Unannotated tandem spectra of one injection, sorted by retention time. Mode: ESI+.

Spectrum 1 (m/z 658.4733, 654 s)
mz,intensity
655.692,100
655.947,99
655.443,77
447.291,68
117.095,62
656.193,58
505.331,56
563.374,52
409.270,48
389.251,47
621.416,46
438.291,44
175.136,42
467.309,36
656.439,34
233.176,34
496.331,32
380.248,28
656.686,26
313.200,26
656.932,23
351.226,21
438.792,21
506.337,20
525.348,20
157.125,20
409.767,20
87.049,18

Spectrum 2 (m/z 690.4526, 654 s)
mz,intensity
687.136,100
667.456,82
687.469,78
667.789,77
686.800,59
668.123,58
687.805,36
668.460,27
688.468,15
688.220,14
688.139,14
687.966,11
668.789,10
671.193,9
117.094,8
688.718,8
175.136,7
447.292,7
679.459,6
505.335,5
671.445,5
108.090,5
438.289,4
525.351,4
670.946,4
563.371,4
115.080,4
157.127,4

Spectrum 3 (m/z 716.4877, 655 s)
mz,intensity
716.488,100
447.292,5
117.094,5
453.294,5
482.316,5
424.273,4
679.459,4
621.418,4
651.428,4
505.336,4
438.289,4
409.268,4
467.309,4
419.263,4
477.304,4
563.375,4
511.334,4
389.251,3
380.247,3
709.469,3
593.385,3
175.136,3
540.355,3
395.252,3
714.233,3
714.479,3
496.328,3
157.126,3

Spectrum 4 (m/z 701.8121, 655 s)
mz,intensity
701.813,100
117.095,7
460.302,6
679.460,5
621.419,5
505.334,5
447.294,5
389.254,5
431.279,5
433.277,5
665.443,4
489.322,4
563.374,4
409.266,4
402.260,4
438.290,4
175.136,4
467.308,4
496.331,4
607.403,4
491.320,4
375.234,4
518.345,4
373.239,3
547.365,3
380.248,3
157.126,3
431.783,3

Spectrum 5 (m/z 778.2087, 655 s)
mz,intensity
775.186,100
774.854,96
117.094,94
175.136,81
775.521,75
157.124,52
679.458,46
233.178,43
563.374,43
447.295,41
774.517,40
621.420,39
737.503,39
99.084,39
389.251,39
403.252,37
461.291,36
667.421,36
438.291,35
505.335,35
775.853,34
115.079,34
526.340,32
432.272,32
409.268,32
548.356,32
133.090,31
496.332,31

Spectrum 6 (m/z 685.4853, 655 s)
mz,intensity
682.464,100
682.131,66
682.798,56
683.134,31
667.455,13
667.790,11
683.466,11
682.201,9
505.335,8
447.293,8
679.458,8
681.952,7
668.126,6
563.374,6
117.094,6
621.414,6
682.704,5
389.251,5
467.309,5
175.136,5
438.288,4
409.268,4

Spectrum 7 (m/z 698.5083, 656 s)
mz,intensity
679.458,100
447.294,94
431.280,93
117.095,92
505.334,91
460.300,87
438.290,86
409.268,83
696.807,83
433.278,82
389.251,82
402.260,78
489.322,78
621.417,74
175.136,74
496.328,70
467.310,69
665.443,67
491.318,66
518.344,64
563.377,61
607.401,61
375.238,57
380.247,57
373.242,53
547.365,52
549.360,51
525.348,48

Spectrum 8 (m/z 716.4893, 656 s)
mz,intensity
716.489,100
117.095,5
453.294,5
409.269,5
447.294,5
679.461,5
424.274,4
709.471,4
482.316,4
438.291,4
563.377,4
621.419,4
505.335,4
467.310,4
419.263,4
175.137,4
389.253,4
511.337,4
651.429,3
395.253,3
714.484,3
496.331,3
714.234,3
540.355,3
380.248,3
593.386,3
361.221,3
477.306,3

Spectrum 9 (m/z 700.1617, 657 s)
mz,intensity
679.460,100
117.095,100
447.293,97
505.335,89
460.303,83
175.136,80
621.419,76
665.446,75
563.377,75
489.322,74
433.277,72
491.320,72
431.281,69
389.252,69
438.288,66
549.358,66
467.310,60
607.403,60
375.237,59
402.260,55
496.332,54
409.271,54
697.474,54
518.343,52
697.142,52
157.126,51
696.808,49
380.249,48

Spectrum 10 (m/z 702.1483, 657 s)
mz,intensity
702.149,100
431.281,8
489.322,8
117.095,8
460.303,8
438.291,7
433.278,7
679.460,7
621.419,7
409.270,7
389.253,7
467.311,7
505.335,7
447.295,7
665.446,7
491.318,6
563.378,6
402.261,6
518.345,5
375.239,5
496.332,5
607.403,5
380.248,5
549.360,5
525.352,5
373.239,4
547.365,4
175.137,4

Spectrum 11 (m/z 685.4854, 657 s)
mz,intensity
682.465,100
682.801,55
682.133,55
683.135,26
447.295,21
621.419,20
505.335,18
679.458,18
563.376,16
438.290,15
409.270,15
467.312,15
389.254,15
117.094,14
667.790,13
682.204,13
667.455,11
683.468,11
496.333,10
175.136,9
380.249,9
525.352,8
438.791,8
681.956,8
467.812,8
554.374,7
680.467,7
233.178,7

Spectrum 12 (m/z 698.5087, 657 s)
mz,intensity
447.293,100
460.301,93
679.460,92
117.094,90
505.336,88
431.282,87
433.279,85
438.291,83
621.420,81
409.269,79
563.377,78
665.444,74
175.136,72
489.324,70
389.253,69
549.363,67
380.248,66
467.309,63
402.262,61
491.319,60
696.712,59
607.404,56
496.330,56
375.236,54
696.963,50
518.346,50
696.804,50
547.364,49

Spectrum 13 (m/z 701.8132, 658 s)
mz,intensity
701.813,100
447.294,6
460.302,6
117.095,6
489.323,6
431.281,5
679.460,5
402.261,5
438.289,5
409.268,5
389.253,5
505.334,5
433.278,5
665.444,5
621.419,5
563.377,4
467.310,4
518.343,4
375.236,4
491.320,4
496.332,4
175.136,4
549.362,4
607.402,3
525.352,3
373.241,3
380.247,3
431.783,3

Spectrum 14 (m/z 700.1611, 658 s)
mz,intensity
447.294,100
117.094,97
679.461,93
505.336,87
621.418,83
433.278,81
389.252,81
665.445,79
438.291,78
460.302,78
491.319,77
431.283,77
489.322,77
563.377,75
607.404,73
175.136,73
549.362,71
467.310,70
375.237,69
402.262,65
409.268,64
547.365,61
157.125,56
696.964,56
518.344,54
496.331,53
373.241,51
696.715,49

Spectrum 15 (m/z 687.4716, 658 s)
mz,intensity
687.472,100
447.294,16
438.289,16
679.461,14
621.418,13
409.269,12
389.252,12
505.335,11
467.310,11
563.377,11
496.331,10
667.790,9
117.095,9
380.248,8
667.456,8
525.353,7
496.833,7
438.790,7
467.813,7
175.137,7
680.465,6
409.771,6
351.227,5
554.374,5
313.200,5
186.127,5
668.124,5
622.421,5

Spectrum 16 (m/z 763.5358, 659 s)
mz,intensity
760.516,100
760.179,92
117.095,85
175.136,67
760.853,66
447.293,57
621.420,55
505.335,52
679.460,52
737.503,50
157.126,49
563.377,48
555.363,47
389.253,47
497.323,47
468.301,45
438.290,45
233.177,44
409.268,43
759.848,42
439.280,41
115.079,40
410.260,40
99.084,39
496.328,36
391.235,36
381.238,35
186.126,35

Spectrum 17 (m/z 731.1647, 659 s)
mz,intensity
731.164,100
117.094,10
447.291,8
679.460,7
563.376,7
438.286,6
389.253,6
475.305,6
157.127,6
504.328,6
446.287,6
175.135,6
505.331,6
621.416,6
380.251,5
417.267,5
409.270,5
496.333,5
687.141,5
729.483,5
637.414,5
99.085,4
233.178,4
467.310,4
388.246,4
554.373,4
533.347,4
463.288,4

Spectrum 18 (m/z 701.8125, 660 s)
mz,intensity
701.814,100
438.288,6
447.293,6
505.337,5
117.094,5
489.321,5
679.459,5
460.301,5
431.279,5
563.377,5
389.252,4
467.310,4
665.445,4
433.278,4
621.418,4
402.261,4
409.269,4
607.402,4
518.343,4
491.320,4
375.237,4
380.248,3
496.332,3
549.360,3
175.136,3
525.350,3
547.365,3
373.241,3

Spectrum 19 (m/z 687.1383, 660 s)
mz,intensity
687.138,100
679.460,10
447.293,9
438.289,9
505.335,8
621.417,8
563.376,8
467.311,8
389.254,7
409.268,7
380.248,7
496.331,6
117.095,6
525.352,5
175.136,5
467.812,4
496.833,4
438.791,4
409.771,4
525.852,4
313.200,4
186.127,4
680.463,3
554.373,3
351.227,3
622.422,3
371.242,3
233.178,3

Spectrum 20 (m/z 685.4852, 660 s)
mz,intensity
447.294,100
679.460,97
621.418,92
682.463,89
563.377,85
505.336,85
438.289,74
409.270,73
389.252,72
467.310,72
117.094,59
496.332,56
175.136,55
380.248,51
682.132,46
525.353,45
682.801,38
680.464,37
467.813,36
438.792,36
496.834,36
186.127,35
554.373,30
409.772,29
564.380,28
313.200,28
683.136,28
448.298,28

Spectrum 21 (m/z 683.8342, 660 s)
mz,intensity
447.294,100
679.460,90
505.335,89
621.418,87
438.290,84
389.253,77
467.311,72
563.376,70
409.269,67
682.132,63
380.247,61
496.331,60
117.094,52
525.354,47
175.137,42
680.464,37
467.812,34
371.242,34
496.832,33
438.790,33
554.373,32
233.178,30
186.127,29
351.228,29
525.853,29
409.771,28
313.201,27
622.422,27

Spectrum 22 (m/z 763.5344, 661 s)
mz,intensity
175.136,100
117.094,94
505.336,73
447.294,71
737.503,70
467.310,66
760.181,65
679.461,65
760.514,62
233.178,62
438.290,59
563.378,59
497.319,57
621.419,57
157.127,56
439.280,56
468.302,53
681.439,51
99.085,47
739.484,47
584.386,46
496.327,45
555.362,45
759.840,43
380.248,43
526.342,43
389.253,42
186.128,42

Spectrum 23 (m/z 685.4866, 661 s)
mz,intensity
679.460,100
447.293,93
621.419,86
505.336,84
563.377,83
389.253,74
438.289,73
467.311,71
409.270,69
117.095,61
496.330,58
380.249,51
682.463,49
175.136,42
525.352,41
467.813,41
409.772,34
680.463,34
438.792,34
554.374,33
622.421,31
496.832,31
233.178,30
186.127,28
525.855,27
313.201,27
682.803,26
351.229,26

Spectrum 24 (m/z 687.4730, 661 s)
mz,intensity
687.473,100
447.294,14
679.459,13
409.269,12
438.291,12
467.311,12
505.336,11
563.377,11
621.419,10
389.253,10
496.333,10
380.248,8
525.352,8
117.095,8
467.813,7
438.792,6
496.834,6
685.707,6
175.137,5
680.465,5
554.373,5
371.243,5
351.227,5
409.771,5
685.958,5
186.128,5
525.854,5
622.421,4

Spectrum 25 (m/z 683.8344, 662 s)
mz,intensity
679.461,100
447.295,98
505.336,84
438.290,82
467.311,81
621.419,79
409.269,78
563.377,77
389.253,73
496.332,65
117.095,61
525.352,50
380.248,49
175.136,45
438.792,40
554.370,37
467.814,37
680.463,33
351.227,33
313.202,31
681.466,31
409.771,31
233.178,31
682.133,31
496.834,31
186.128,28
622.422,26
331.210,26

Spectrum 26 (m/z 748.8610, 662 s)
mz,intensity
745.505,100
745.837,95
447.295,93
175.137,92
117.095,90
737.503,77
505.337,77
746.175,76
533.351,73
679.461,70
621.419,69
233.178,67
563.376,66
438.292,66
504.326,65
446.288,65
475.305,64
417.266,62
409.269,59
467.312,57
99.084,57
389.250,53
746.511,53
157.125,51
562.370,51
695.459,50
380.249,49
463.291,46

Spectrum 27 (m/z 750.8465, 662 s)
mz,intensity
750.847,100
117.095,8
679.459,7
475.305,6
447.293,6
621.417,6
438.288,6
417.267,6
446.288,6
467.310,6
504.330,6
563.376,5
737.501,5
389.253,5
505.334,5
388.246,5
409.269,5
496.332,5
175.137,5
157.125,4
562.371,4
380.249,4
99.085,4
533.347,4
525.353,4
405.247,4
475.810,4
637.414,4

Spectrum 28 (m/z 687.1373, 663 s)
mz,intensity
687.138,100
679.461,10
447.294,9
438.289,8
505.335,8
621.417,8
467.310,8
389.253,7
409.269,7
563.377,7
496.331,6
117.095,5
380.247,5
525.352,5
438.791,4
175.136,4
467.812,4
680.464,4
496.833,3
409.771,3
554.373,3
313.201,3
186.127,3
685.455,3
525.854,3
622.422,3
351.228,3
331.212,2

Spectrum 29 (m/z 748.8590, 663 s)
mz,intensity
175.136,100
117.095,95
447.295,79
446.287,72
563.376,71
505.337,70
737.501,69
504.328,69
621.419,69
679.459,66
745.838,63
695.457,62
417.268,61
233.178,59
745.505,58
438.288,57
475.311,56
389.253,55
157.127,52
562.371,51
746.172,51
99.084,50
467.310,49
496.331,49
409.267,49
463.290,47
405.247,45
388.245,45

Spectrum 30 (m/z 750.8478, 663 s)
mz,intensity
750.847,100
475.308,7
504.329,7
447.294,6
467.310,6
417.266,6
117.095,6
446.287,6
505.335,6
388.245,6
737.501,6
533.349,6
621.420,5
438.291,5
496.332,5
389.252,5
563.375,5
562.370,5
409.269,5
679.461,5
99.085,4
175.137,4
695.455,4
504.828,4
380.250,4
475.811,4
533.849,4
591.391,4

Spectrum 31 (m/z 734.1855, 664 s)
mz,intensity
731.164,100
730.831,78
731.499,73
117.095,40
731.831,32
687.139,31
686.802,29
175.136,28
424.274,27
505.335,26
438.290,25
477.304,25
687.475,25
482.318,25
453.294,25
389.252,24
447.293,24
563.375,23
511.337,23
709.476,22
467.312,22
651.431,22
395.255,22
679.458,21
419.264,21
535.347,21
157.126,21
496.335,20

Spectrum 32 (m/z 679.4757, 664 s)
mz,intensity
447.295,100
505.336,96
117.095,79
563.377,74
621.419,73
389.254,70
175.137,59
438.290,52
409.269,50
467.310,50
380.248,44
233.178,42
496.331,42
157.126,40
525.352,34
108.090,32
186.127,28
115.079,28
677.458,25
564.383,25
313.201,23
371.242,23
99.085,23
438.792,23
331.213,22
677.410,21
506.341,21
351.226,20

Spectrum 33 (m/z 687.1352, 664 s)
mz,intensity
687.135,100
679.457,8
447.292,8
438.288,8
467.308,7
621.416,7
505.333,7
563.374,7
409.266,7
389.251,6
496.329,6
380.247,5
117.094,4
525.350,4
467.810,4
680.462,4
175.136,3
554.371,3
438.789,3
496.831,3
685.453,3
409.769,3
186.127,3
525.852,2
351.225,2
313.199,2
622.418,2
371.240,2

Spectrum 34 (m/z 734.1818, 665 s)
mz,intensity
731.160,100
730.826,63
117.094,59
731.494,57
453.293,54
447.293,51
175.135,50
482.313,46
679.459,44
687.136,43
438.287,43
621.418,42
505.333,42
709.469,42
467.309,40
424.272,39
563.375,39
419.262,37
389.250,36
511.335,36
233.176,35
409.269,35
540.356,34
731.833,34
477.302,33
651.426,32
686.797,32
496.330,32

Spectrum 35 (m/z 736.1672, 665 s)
mz,intensity
736.168,100
453.294,9
117.094,9
482.313,9
424.271,8
438.287,8
511.336,7
447.293,7
467.307,7
409.268,7
540.356,6
389.252,6
679.456,6
505.334,6
621.419,6
175.135,6
496.331,6
419.262,5
563.372,5
361.220,5
651.426,5
709.467,5
477.304,5
716.483,5
395.252,5
99.084,4
438.789,4
569.375,4

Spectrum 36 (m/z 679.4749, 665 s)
mz,intensity
447.292,100
505.334,90
117.095,77
563.374,75
621.416,72
389.250,69
175.136,66
438.289,60
409.268,44
467.308,41
233.177,39
496.330,37
380.246,35
157.126,34
525.351,33
186.127,32
99.084,32
115.079,27
157.107,27
331.211,26
108.090,25
677.409,23
554.371,23
87.048,22
409.770,21
677.448,21
677.211,21
313.200,20

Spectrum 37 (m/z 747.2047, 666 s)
mz,intensity
117.094,100
175.136,77
504.328,73
505.333,73
475.307,71
447.290,68
438.290,67
563.376,67
446.286,66
737.499,65
409.268,61
157.124,61
389.252,60
621.415,60
745.499,59
496.329,56
388.244,56
99.083,55
679.457,54
417.264,54
380.247,51
405.247,50
562.369,50
467.309,50
233.178,48
695.452,44
463.288,43
744.829,43

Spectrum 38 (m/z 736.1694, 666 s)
mz,intensity
736.169,100
424.274,9
453.293,9
482.314,8
117.094,7
447.292,7
438.289,7
511.335,7
409.267,7
389.251,6
505.336,6
709.470,6
395.253,6
679.458,6
496.331,6
467.309,6
563.374,6
621.416,5
419.262,5
175.136,5
511.837,5
540.356,5
477.302,4
525.350,4
687.138,4
651.427,4
593.388,4
482.816,4

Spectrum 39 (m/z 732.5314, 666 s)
mz,intensity
117.094,100
730.827,89
424.272,89
482.316,83
175.136,82
453.296,77
447.294,77
438.287,75
409.268,75
709.468,71
467.308,71
621.418,71
540.355,68
679.459,67
395.252,66
380.247,65
419.262,65
511.335,64
389.253,60
563.376,60
651.428,57
505.334,56
233.178,54
535.341,53
496.330,52
686.802,51
525.352,50
477.304,50

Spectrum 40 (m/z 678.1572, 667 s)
mz,intensity
674.698,100
674.948,88
675.199,67
447.294,58
117.094,52
505.334,51
467.310,48
438.289,47
389.253,46
563.376,43
409.267,41
175.136,39
621.415,39
496.331,32
675.448,30
380.245,30
233.177,28
525.351,27
554.371,26
674.447,25
157.125,24
496.833,23
467.813,22
115.079,21
99.084,20
313.200,20
351.227,18
583.393,18

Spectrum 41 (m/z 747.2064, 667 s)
mz,intensity
117.094,100
175.136,97
438.290,92
446.285,85
447.294,82
475.309,80
679.460,77
505.332,75
409.267,73
533.347,73
745.501,71
417.265,67
737.504,65
496.329,63
389.252,61
504.328,59
621.417,59
99.085,56
695.452,56
467.309,56
563.375,55
388.242,54
637.409,52
504.831,50
380.247,50
463.289,49
579.370,49
562.366,48

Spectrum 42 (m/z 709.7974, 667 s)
mz,intensity
687.137,100
686.802,86
687.472,65
706.483,51
706.819,36
706.148,32
687.805,31
707.152,16
707.719,15
707.470,14
707.968,14
688.142,14
708.222,8
117.095,5
438.289,4
505.336,4

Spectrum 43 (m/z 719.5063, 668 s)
mz,intensity
716.484,100
716.153,74
716.817,61
717.158,38
117.094,29
701.476,25
447.293,24
563.374,24
175.135,22
431.278,21
621.416,21
460.302,20
679.457,19
433.278,19
701.810,19
438.285,19
717.487,19
467.309,18
489.320,17
402.260,16
491.319,16
409.268,15
505.331,15
375.236,15
496.330,15
389.252,15
549.357,15
99.084,14

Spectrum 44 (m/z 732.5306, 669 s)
mz,intensity
117.095,100
482.314,96
453.293,90
447.293,86
424.274,80
511.334,80
175.135,80
395.251,77
679.459,75
438.289,72
467.311,72
505.333,71
419.260,71
621.416,71
563.376,68
709.467,67
540.358,64
409.268,62
389.252,61
651.426,61
496.330,59
593.386,59
477.304,56
157.124,55
233.176,52
380.249,48
535.342,47
569.376,47

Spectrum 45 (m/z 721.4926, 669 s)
mz,intensity
721.492,100
701.810,12
701.475,10
702.147,9
409.267,8
679.456,8
431.279,8
460.303,8
447.290,8
505.331,7
438.286,7
467.308,7
496.327,7
117.094,7
563.374,7
547.361,7
518.342,7
389.250,6
402.260,6
489.322,6
665.443,6
380.249,6
175.136,6
375.236,6
491.318,5
433.279,5
489.824,5
525.351,5

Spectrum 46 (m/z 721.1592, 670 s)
mz,intensity
721.160,100
431.279,6
489.321,5
505.334,5
433.278,5
460.300,5
665.443,5
447.292,5
117.095,5
467.309,5
438.290,5
409.267,5
496.332,5
389.251,4
679.457,4
621.417,4
518.343,4
402.259,4
175.136,4
563.375,4
375.236,4
491.316,4
547.363,4
549.360,4
701.475,3
373.239,3
233.178,3
496.833,3

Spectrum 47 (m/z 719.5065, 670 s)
mz,intensity
716.488,100
716.823,77
716.152,75
117.094,74
447.292,67
679.458,61
431.280,58
402.260,56
438.288,56
175.136,54
665.444,53
433.276,53
460.301,53
489.323,52
389.251,51
621.418,50
563.374,50
549.358,49
467.309,49
505.336,49
607.400,46
409.269,46
491.319,44
525.349,44
496.332,39
518.344,39
717.154,38
375.238,37

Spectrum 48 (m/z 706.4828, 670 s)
mz,intensity
706.484,100
686.803,39
687.137,37
687.470,22
447.292,12
409.267,11
703.477,10
438.287,10
467.311,10
679.461,10
496.329,10
505.332,9
687.803,9
621.415,8
563.376,8
702.816,8
117.094,7
389.250,7
380.248,7
703.227,7
525.350,6
467.810,6
702.977,6
175.136,5
703.730,5
554.374,5
680.462,5
496.833,4

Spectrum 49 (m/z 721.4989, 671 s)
mz,intensity
721.500,100
431.284,9
460.305,8
438.291,8
467.312,7
409.270,7
489.325,7
447.294,7
496.335,7
117.095,7
679.465,7
389.255,6
402.264,6
518.347,6
505.339,6
621.422,6
433.281,6
665.448,5
175.138,5
563.380,5
375.240,5
549.364,5
491.323,5
373.242,5
431.787,5
607.406,5
554.373,4
380.250,4

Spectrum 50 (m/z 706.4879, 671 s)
mz,intensity
706.489,100
686.807,23
687.141,22
687.476,12
409.271,12
447.295,11
438.292,11
679.464,10
467.313,10
505.337,9
389.254,9
621.420,9
496.334,9
380.251,8
703.481,7
525.355,7
563.381,7
117.096,7
703.231,6
687.810,6
554.378,5
702.820,5
175.138,5
496.834,5
467.816,4
703.732,4
438.796,4
157.126,4

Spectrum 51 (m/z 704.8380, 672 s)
mz,intensity
701.818,100
702.152,65
701.483,65
702.485,34
686.807,18
687.142,18
447.297,15
467.313,13
563.383,12
438.292,12
679.464,11
409.270,11
505.340,11
621.423,10
496.333,10
703.231,10
117.095,9
702.820,9
389.253,9
175.137,8
687.475,8
380.251,8
702.980,7
525.357,6
186.128,6
233.180,5
438.793,5
496.839,5

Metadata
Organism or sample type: Mus musculus
MS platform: impact
Preparation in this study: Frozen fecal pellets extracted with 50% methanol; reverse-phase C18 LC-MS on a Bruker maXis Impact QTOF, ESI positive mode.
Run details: health: healthy; material: feces; extract: 50% methanol; infection phase: post; treatment: uninfected control; latitude and longitude as deposited: 32.84 N, 117.26 W; time: day 7 post-infection; method: LC-MS C18 positive ESI, maXis Impact
